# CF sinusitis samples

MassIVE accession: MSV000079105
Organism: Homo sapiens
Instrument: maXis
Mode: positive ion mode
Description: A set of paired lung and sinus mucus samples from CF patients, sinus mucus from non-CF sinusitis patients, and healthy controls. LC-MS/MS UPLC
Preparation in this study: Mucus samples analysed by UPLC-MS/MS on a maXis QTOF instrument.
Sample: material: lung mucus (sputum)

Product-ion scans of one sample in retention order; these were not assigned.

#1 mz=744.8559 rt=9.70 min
Main peaks [25-100%]	184.0787; 200.9534; 223.1033; 226.9540; 263.1596; 270.9850; 336.9303; 683.4948; 700.2142
Other peaks [0-25%]	173.1416; 239.9651; 263.1273; 264.9350; 267.1155; 338.9641; 398.1801; 404.9193; 429.2676; 437.3625; 472.9010; 701.1981; 741.5101

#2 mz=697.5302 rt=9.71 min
Main peaks [25-100%]	226.9544; 352.9185; 425.8849; 514.4577; 514.4742; 515.4687; 638.4586; 639.4672; 640.4490; 697.5355
Other peaks [0-25%]	158.9653; 159.0381; 200.9562; 239.2412; 308.9090; 378.9277; 388.8631; 398.8675; 401.9059; 691.3699; 695.4366; 695.5683

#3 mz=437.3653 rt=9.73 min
Main peaks [25-100%]	106.1092; 175.9550; 184.8882; 222.9191; 226.9515; 240.9279; 278.9144; 281.9672; 316.2663; 318.0526; 357.1484; 371.1693; 435.2590
Other peaks [0-25%]	277.1523; 320.6845

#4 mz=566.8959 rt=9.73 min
Main peaks [25-100%]	158.9666; 226.9538
Other peaks [0-25%]	137.0537; 145.0275; 153.0543; 159.9656; 160.9689; 200.9590; 227.9607; 228.1073; 228.9541; 239.1611; 294.9411; 362.9336; 367.1505; 437.3749; 502.4808; 519.3313; 548.5767; 564.6075; 564.8422; 565.2869

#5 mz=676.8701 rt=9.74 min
Main peaks [25-100%]	184.0759; 200.9522
Other peaks [0-25%]	124.9967; 132.9677; 135.0016; 185.0794; 195.0947; 199.1322; 208.9477; 226.9554; 263.1305; 265.9681; 285.1543; 336.9272; 341.2029; 366.1330; 390.8450; 405.9377; 473.1870; 476.1398; 492.1533; 577.8334

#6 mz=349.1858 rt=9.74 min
Main peaks [25-100%]	119.0830; 126.9692; 129.9829; 137.0677; 142.9570; 164.9346; 213.0062; 226.0440; 228.0442; 231.1230; 232.0649; 331.1792; 333.1669; 336.1596; 349.1898

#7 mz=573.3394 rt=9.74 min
Main peaks [25-100%]	158.9678; 200.9534; 214.0823; 226.9528; 232.8903; 299.0135; 347.9420; 353.0905; 393.8909; 398.8741; 432.4195; 434.9020; 437.1794; 437.3625; 439.2198; 495.7936; 502.4897; 506.8175; 534.8614; 538.8039; 571.2694; 571.4042

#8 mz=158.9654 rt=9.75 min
Main peaks [25-100%]	119.0613; 129.0588; 145.0787; 146.0848
Other peaks [0-25%]	148.9969

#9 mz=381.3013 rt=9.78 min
Main peaks [25-100%]	259.1456; 315.2143; 342.2248
Other peaks [0-25%]	89.9399; 107.9644; 121.9670; 130.9679; 135.0071; 142.9356; 175.9550; 176.0659; 193.0846; 208.0884; 217.1068; 226.9515; 231.1174; 234.0824; 244.1202; 245.1390; 246.1362; 273.1678; 284.1503

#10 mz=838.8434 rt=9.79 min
Main peaks [25-100%]	226.9524; 362.9296; 430.9168
Other peaks [0-25%]	278.1770; 294.9424; 299.0067; 363.2825; 437.3708; 472.9013; 498.9089; 510.0934; 523.8401; 530.8325; 566.9000; 590.8514; 611.7868; 634.7703; 653.6414; 659.8176; 679.2310; 768.6022; 777.1985

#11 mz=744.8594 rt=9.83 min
Main peaks [25-100%]	184.0730; 200.9560; 226.9550; 268.9592; 270.9773; 336.9333; 404.9078; 675.4282; 677.4285
Other peaks [0-25%]	188.0351; 209.0772; 212.1213; 265.9702; 385.2336; 463.2309; 602.5234; 611.7376; 675.5394; 698.4208; 709.4883; 721.4925; 742.5564

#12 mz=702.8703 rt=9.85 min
Main peaks [25-100%]	226.9531; 264.2716
Other peaks [0-25%]	119.0852; 121.1004; 158.9636; 184.0763; 228.9527; 236.2370; 294.9459; 362.9316; 381.2829; 408.3069; 430.9146; 502.5012; 503.5065; 520.5094; 521.5088; 547.2863; 590.7546; 613.9398; 682.5729; 683.5734

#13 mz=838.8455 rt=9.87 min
Main peaks [25-100%]	226.9539; 294.9384; 362.9324; 430.9149
Other peaks [0-25%]	121.0982; 158.9691; 175.0296; 184.0800; 200.9534; 207.9966; 343.1246; 363.9352; 432.9292; 478.1656; 498.9102; 568.8033; 569.8813; 649.2678; 667.5081; 678.7953; 778.5585; 835.6056

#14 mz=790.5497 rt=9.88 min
Main peaks [25-100%]	226.9524; 294.9391; 315.0111; 362.9237; 363.9201; 381.2976; 447.9198; 448.9438; 532.8519; 554.8547; 605.5496; 606.5604; 722.5610; 723.5546; 728.0236
Other peaks [0-25%]	165.1673; 200.9626; 311.9280; 377.2173; 416.8890; 475.8923; 596.2867

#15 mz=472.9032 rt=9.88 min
Main peaks [25-100%]	116.0544; 129.9852; 130.0079; 132.9930; 134.0231; 134.9993; 142.9499; 158.9618; 169.0779; 183.0634; 198.9581; 200.9492; 202.9959; 211.0877; 242.0506; 308.0141; 312.8812; 361.1992; 412.2412; 441.3421; 444.1981; 471.3209

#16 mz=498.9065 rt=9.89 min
Main peaks [25-100%]	158.9649; 226.9535
Other peaks [0-25%]	90.9793; 106.9617; 135.0018; 161.0245; 193.1039; 201.0070; 229.2690; 232.1074; 255.1566; 267.1326; 268.2853; 287.3193; 294.9323; 300.8799; 301.8962; 322.8736; 429.1975; 496.3305; 496.8267; 497.3281

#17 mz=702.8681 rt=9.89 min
Main peaks [25-100%]	184.0751; 226.9544; 264.2716; 362.9290
Other peaks [0-25%]	158.9708; 235.2165; 252.2682; 256.2609; 282.2834; 283.2821; 294.9452; 303.9897; 391.8318; 430.9008; 497.8342; 504.5241; 520.5141; 521.5153; 553.2947; 640.4792; 682.5546; 683.5706

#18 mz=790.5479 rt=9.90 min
Main peaks [25-100%]	125.0235; 135.0018; 158.9666; 184.0673; 226.9532; 311.9329; 339.2940; 362.9298; 378.9214; 562.8243; 624.8364; 722.5633
Other peaks [0-25%]	216.1226; 243.9392; 379.9225; 404.9056; 418.8907; 565.7886; 680.2532; 706.7186; 724.5588; 790.5565

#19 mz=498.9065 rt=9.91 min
Main peaks [25-100%]	158.9660; 226.9513
Other peaks [0-25%]	90.9771; 157.1413; 159.9656; 179.0706; 199.0592; 203.9380; 228.9605; 240.2766; 250.2529; 268.2886; 271.1157; 294.9391; 295.0178; 297.0620; 298.9034; 366.9065; 397.1681; 441.2209; 496.8303; 497.3148

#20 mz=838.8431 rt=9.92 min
Main peaks [25-100%]	226.9537; 362.9291; 430.9173
Other peaks [0-25%]	158.9754; 195.0058; 227.9494; 294.9427; 333.2904; 363.9306; 364.9383; 413.2804; 431.3690; 432.9287; 485.4083; 498.8986; 511.8074; 566.8926; 648.9991; 657.4069; 658.8875; 678.7643; 768.4846

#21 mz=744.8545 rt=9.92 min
Main peaks [25-100%]	158.8173; 159.1962; 184.0743; 198.1113; 200.9518; 226.9569; 265.9647; 270.9818; 283.2955; 295.9380; 336.9289; 337.9463; 341.1184; 404.9148; 405.1522; 430.9402; 469.3592; 514.8871; 522.8248; 623.3896; 677.4997; 683.5012

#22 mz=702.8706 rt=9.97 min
Main peaks [25-100%]	226.9546
Other peaks [0-25%]	158.9653; 184.0761; 185.0777; 227.9574; 249.1711; 346.1468; 362.9287; 390.8554; 393.8909; 430.9137; 458.8508; 466.5221; 520.5112; 530.7774; 538.7623; 549.8359; 568.7796; 608.8909; 643.6208; 682.7938; 699.4310

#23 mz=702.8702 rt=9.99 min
Main peaks [25-100%]	226.9532; 362.9274
Other peaks [0-25%]	90.9774; 135.0018; 158.9636; 184.0751; 201.9590; 216.9250; 226.2415; 235.1951; 265.2720; 294.9510; 312.3569; 341.1603; 363.9125; 397.1840; 430.9204; 474.8856; 543.7582; 570.3327; 699.5521; 700.5789

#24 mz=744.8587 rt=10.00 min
Main peaks [25-100%]	158.9653; 169.1788; 184.0746; 200.9525; 226.9546; 265.9646; 266.9765; 268.9496; 268.9801; 300.8955; 320.1644; 336.9303; 336.9761; 352.8886; 385.2765; 404.9177; 472.9164; 560.5132; 566.8305; 588.8020; 597.3223; 638.8433

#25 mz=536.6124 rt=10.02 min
Main peaks [25-100%]	121.0588; 129.9917; 135.0055; 197.9740; 200.9535; 226.9539; 237.1096; 254.2768; 264.1290; 265.9626; 282.2814; 283.2754; 308.2272; 309.1573; 311.1481; 325.1943; 337.2332; 354.8728; 399.2849; 412.8516; 507.3104; 533.3436

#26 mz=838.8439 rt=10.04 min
Main peaks [25-100%]	226.9504; 362.9325; 430.9158; 431.9212; 498.9054
Other peaks [0-25%]	133.9909; 228.9587; 243.9492; 294.9461; 352.9222; 363.9315; 431.7617; 434.8895; 472.9100; 499.9121; 632.2407; 654.5626; 656.7284; 691.8986; 768.6391; 769.5939; 772.1357

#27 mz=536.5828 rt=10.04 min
Main peaks [25-100%]	129.9896; 197.9759; 536.5839
Other peaks [0-25%]	128.9548; 158.9628; 159.9656; 213.0498; 222.9072; 226.9530; 232.9267; 265.9641; 266.9732; 269.0617; 282.2814; 284.3058; 325.1908; 333.0034; 355.0903; 367.4175; 466.8746; 495.2709; 523.5213

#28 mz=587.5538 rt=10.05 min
Main peaks [25-100%]	587.5518
Other peaks [0-25%]	123.0397; 137.0607; 158.9670; 165.0599; 226.9544; 227.9554; 239.0842; 243.9430; 269.0845; 278.1471; 283.1448; 288.9138; 302.2295; 365.1968; 385.1828; 387.1774; 419.1555; 516.7856; 542.9695; 543.6236; 585.3976

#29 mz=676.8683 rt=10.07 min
Main peaks [25-100%]	135.0064; 150.1286; 158.9671; 184.0771; 200.9534; 336.9275; 404.9152
Other peaks [0-25%]	127.1083; 129.9929; 172.1244; 175.0217; 185.0777; 265.9727; 270.9825; 305.0976; 439.9217; 474.9376; 508.8671; 524.2274; 578.8433; 615.5040; 673.5220

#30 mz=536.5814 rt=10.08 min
Main peaks [25-100%]	536.5788
Other peaks [0-25%]	129.9871; 158.9678; 193.0459; 197.9810; 221.0836; 265.9602; 270.3217; 284.3058; 285.3030; 288.8901; 298.9244; 386.8642; 418.8825; 427.3647; 437.2293; 469.3979; 478.5095; 494.3633; 520.6201; 533.3252; 534.8337

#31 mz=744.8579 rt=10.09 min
Main peaks [25-100%]	184.0763; 200.9529; 226.9635; 270.9832; 336.9275; 404.9177
Other peaks [0-25%]	132.9861; 185.0804; 233.1850; 241.9206; 265.9635; 274.1422; 296.9488; 381.3154; 392.8803; 413.2763; 465.8560; 472.9038; 474.8813; 642.9343; 646.5475; 683.5064

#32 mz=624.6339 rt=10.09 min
Main peaks [25-100%]	100.9620; 158.9632; 209.0801; 214.1202; 216.9180; 218.9270; 226.9529; 240.9223; 256.1176; 270.9879; 309.1538; 311.2981; 312.2945; 340.3590; 341.3595; 352.9012; 492.5508; 558.8606; 597.9207; 601.3272; 622.0387; 624.6395

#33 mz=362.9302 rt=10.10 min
Main peaks [25-100%]	90.9772; 123.0486; 148.1091; 149.1208; 158.9642; 186.1270; 226.9534; 230.0622; 232.0613; 240.0298; 347.1658
Other peaks [0-25%]	214.0503; 227.8909; 231.9922; 240.0514; 257.0452; 296.1058; 299.1547; 347.1954

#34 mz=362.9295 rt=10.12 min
Main peaks [25-100%]	90.9778; 158.9658; 230.0598
Other peaks [0-25%]	159.9706; 161.9324; 162.0464; 162.9419; 226.9563; 229.7424; 231.0655; 232.0608; 240.0545; 242.0568; 300.8851; 336.1669; 361.2408

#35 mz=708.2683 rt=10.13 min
Main peaks [25-100%]	667.2437; 668.2454
Other peaks [0-25%]	158.9640; 184.0746; 190.9253; 226.9554; 270.9781; 294.9514; 363.1460; 369.1973; 388.8513; 415.8981; 460.9507; 480.8501; 511.9155; 527.8745; 581.7341; 583.8818; 667.3256; 669.2414; 670.2435; 686.3190

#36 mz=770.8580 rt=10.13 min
Main peaks [25-100%]	226.9535; 362.9257; 768.5995
Other peaks [0-25%]	129.9829; 158.9641; 165.0062; 184.0731; 216.9396; 227.9576; 228.9527; 242.9307; 266.9667; 294.9370; 361.1349; 413.2642; 430.9177; 563.5659; 578.7858; 585.5276; 586.8044; 613.3039; 709.5515

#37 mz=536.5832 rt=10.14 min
Main peaks [25-100%]	536.5791
Other peaks [0-25%]	128.9571; 129.9871; 135.0041; 158.9603; 179.0093; 197.9766; 200.9552; 226.9493; 254.2947; 270.3063; 282.3115; 298.9138; 310.9305; 330.8968; 333.1996; 336.9373; 429.7914; 467.3306; 469.2643; 476.8218; 507.8485

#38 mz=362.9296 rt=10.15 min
Main peaks [25-100%]	90.9776; 158.9673; 159.9681; 174.1276; 226.9563; 230.0618; 231.0776; 240.0638; 269.3066; 316.1707; 323.0231
Other peaks [0-25%]	228.0382; 231.9588; 271.0797; 289.1404; 350.0753; 356.2050

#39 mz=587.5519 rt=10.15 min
Main peaks [25-100%]	587.5552
Other peaks [0-25%]	159.9630; 175.1297; 211.0906; 226.9562; 227.1315; 240.9218; 277.2218; 325.1082; 330.9076; 336.9312; 367.1963; 383.1037; 411.1994; 438.2203; 443.0370; 470.8306; 470.8608; 499.4753; 554.3625; 556.3558; 585.4902

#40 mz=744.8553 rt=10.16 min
Main peaks [25-100%]	226.9550; 233.1819; 270.9846; 326.8941; 336.9330; 337.9426; 362.9336; 406.9167; 406.9507; 430.9246; 469.9328; 472.9096; 474.9333; 537.9231; 540.9009; 542.8757; 584.5641; 656.8763; 678.7610; 679.5215; 699.9627; 741.5372

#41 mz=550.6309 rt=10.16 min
Main peaks [25-100%]	123.0420; 196.1079; 200.9581; 226.9534; 231.0564; 265.1035; 265.9012; 313.1790; 331.2227; 347.2214; 550.6312
Other peaks [0-25%]	129.9874; 158.9678; 174.9611; 207.0820; 222.9072; 250.1553; 277.1821; 281.2925; 300.8748; 401.1043; 485.2373

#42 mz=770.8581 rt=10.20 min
Main peaks [25-100%]	226.9540; 362.9287; 430.9153; 703.4578
Other peaks [0-25%]	123.9399; 135.0018; 158.9694; 175.9497; 184.0732; 226.9995; 238.1189; 260.9270; 294.9402; 378.9160; 431.9207; 511.3528; 524.8108; 565.8217; 607.8110; 704.4668; 768.4294; 768.6133

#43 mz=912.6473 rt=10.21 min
Main peaks [25-100%]	158.9679; 216.9162; 218.9198; 235.1798; 284.9963; 288.0653; 385.1828; 456.8451; 465.2291; 486.8958; 504.9330; 634.8806; 639.8296; 689.2470; 703.5002; 704.4647; 706.2953; 709.7587; 742.3286; 781.3318; 805.7576; 912.6498

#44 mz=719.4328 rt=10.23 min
Main peaks [25-100%]	184.0740; 226.9541; 294.9391; 376.8894; 466.8650; 719.4378
Other peaks [0-25%]	150.1311; 200.9561; 203.0011; 217.1156; 227.9639; 235.0913; 310.9410; 311.9335; 368.9106; 384.1094; 439.1623; 446.9048; 489.8513; 556.8253; 556.8864; 607.3302

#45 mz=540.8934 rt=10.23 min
Main peaks [25-100%]	129.9897; 132.9906; 135.0048; 200.9539; 537.5883
Other peaks [0-25%]	90.9772; 140.1417; 158.9662; 181.0789; 201.0493; 223.1360; 226.9479; 240.9187; 254.2895; 358.9711; 400.8852; 402.8401; 507.3329; 538.3466; 538.4159; 538.5925; 538.8547

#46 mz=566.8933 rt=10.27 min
Main peaks [25-100%]	158.9655; 226.9542
Other peaks [0-25%]	159.0375; 166.0945; 216.9396; 227.2545; 227.9517; 237.1035; 241.2740; 251.0942; 268.9768; 270.9846; 282.2737; 294.9411; 310.3135; 312.3253; 327.3405; 521.5696; 524.8336; 542.6450; 563.3958; 565.3105

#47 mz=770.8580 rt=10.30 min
Main peaks [25-100%]	226.9517; 294.9443; 362.9310; 430.9163; 703.4606; 704.4673
Other peaks [0-25%]	94.0649; 135.1059; 158.9678; 161.0447; 184.0753; 200.9619; 227.9660; 228.9648; 232.8964; 363.9329; 459.1834; 482.8072; 705.4761; 709.4989; 709.5360; 728.7968

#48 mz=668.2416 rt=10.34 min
Main peaks [25-100%]	136.1094; 158.9703; 216.9220; 226.9562; 227.9601; 265.9531; 326.9049; 336.9336; 362.9218; 396.8905; 408.8983; 461.2028; 461.8783; 464.8987; 465.2334; 470.5283; 489.8778; 513.8400; 530.8599; 557.8663; 559.8114; 599.1428

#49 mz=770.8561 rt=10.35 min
Main peaks [25-100%]	226.9553; 362.9279; 430.9193; 703.4556
Other peaks [0-25%]	127.1464; 158.9618; 164.0208; 184.0764; 265.9629; 281.2859; 294.9454; 363.9391; 365.9579; 456.8324; 498.9033; 593.8254; 661.8231; 666.8347; 704.4615; 705.4916; 730.4958; 768.4929

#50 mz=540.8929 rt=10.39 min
Main peaks [25-100%]	132.9815; 200.9554; 217.1097; 538.5967
Other peaks [0-25%]	95.0849; 123.0420; 129.9938; 151.0714; 158.9628; 197.9768; 216.9250; 226.9496; 239.9713; 265.9652; 266.9635; 270.9846; 282.2906; 340.9016; 537.5830; 538.4667; 539.1596; 539.3723

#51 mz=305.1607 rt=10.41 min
Main peaks [25-100%]	91.0589; 212.2420; 230.1588; 262.1436; 305.1614
Other peaks [0-25%]	91.1006; 213.2387; 261.1167; 275.1514; 289.1608; 291.1609; 292.2554

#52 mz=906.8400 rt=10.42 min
Main peaks [25-100%]	158.9640; 220.9356; 226.9512; 362.9280; 362.9645; 430.9163; 431.9126; 481.1731; 498.9037; 566.9107; 634.8753; 737.7106; 772.7441
Other peaks [0-25%]	158.9879; 200.9496; 243.9586; 281.9338; 294.9285; 309.2868; 500.9028; 519.8848; 558.5737

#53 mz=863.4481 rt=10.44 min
Main peaks [25-100%]	226.9535; 362.9171; 863.4448
Other peaks [0-25%]	200.1445; 201.9562; 295.9277; 382.8584; 404.9158; 430.9144; 437.1877; 590.1695; 640.9073; 723.7126; 741.7865; 754.8264; 764.2919; 772.8050; 776.7936; 793.5903; 806.8370; 861.6622; 861.8842

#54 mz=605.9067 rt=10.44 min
Main peaks [25-100%]	158.9659; 198.9553; 200.9513; 265.9626; 336.9296; 419.9586; 495.2930; 604.3372
Other peaks [0-25%]	150.1311; 226.9536; 227.9480; 235.1707; 242.9214; 341.3720; 399.0304; 405.9377; 469.9586; 470.9515; 472.9100; 502.8824; 525.2440; 604.3763

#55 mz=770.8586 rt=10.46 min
Main peaks [25-100%]	226.9540; 362.9294
Other peaks [0-25%]	158.9675; 184.0765; 227.9570; 294.9444; 364.9420; 366.2206; 391.9066; 395.2429; 429.8533; 430.9167; 431.9147; 498.8738; 498.9167; 500.8895; 553.2759; 577.3264; 662.8679; 737.4187; 767.5856; 768.6204

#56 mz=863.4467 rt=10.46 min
Main peaks [25-100%]	863.4473
Other peaks [0-25%]	158.9703; 214.7876; 228.9617; 270.9879; 309.9837; 318.2443; 336.9300; 354.1721; 362.9289; 391.9066; 406.9448; 433.0115; 472.9100; 475.9096; 532.8795; 548.7678; 556.8817; 566.8969; 607.7864; 692.7940; 706.8455

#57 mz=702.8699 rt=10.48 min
Main peaks [25-100%]	226.9528; 362.9258
Other peaks [0-25%]	158.9644; 184.0779; 200.9467; 216.9367; 221.1368; 227.9545; 228.9569; 257.9203; 269.1368; 294.9407; 296.9180; 327.3477; 363.9294; 364.9459; 422.9001; 430.9201; 498.9019; 588.8890; 670.3751; 700.6526

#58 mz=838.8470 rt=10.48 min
Main peaks [25-100%]	226.9516; 294.9440; 362.9297; 430.9189
Other peaks [0-25%]	140.8234; 146.9826; 158.9646; 221.9811; 323.9180; 330.2382; 366.1483; 477.4739; 498.9051; 500.9206; 566.9018; 588.2034; 611.4570; 661.2805; 710.7930; 767.5415; 776.7437; 792.4526

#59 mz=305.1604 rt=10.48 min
Main peaks [25-100%]	212.2396; 290.1819; 305.1588
Other peaks [0-25%]	91.0550; 194.0066; 213.2445; 218.1814; 262.1436

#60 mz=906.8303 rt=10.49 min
Main peaks [25-100%]	200.9516; 226.9549; 362.9297; 430.9182; 498.9117
Other peaks [0-25%]	150.1360; 158.9623; 227.9630; 294.9371; 343.2278; 388.1570; 412.8597; 431.9153; 443.9297; 465.2313; 566.8918; 582.3487; 635.9241; 648.8521; 667.8268; 680.8035; 734.7675
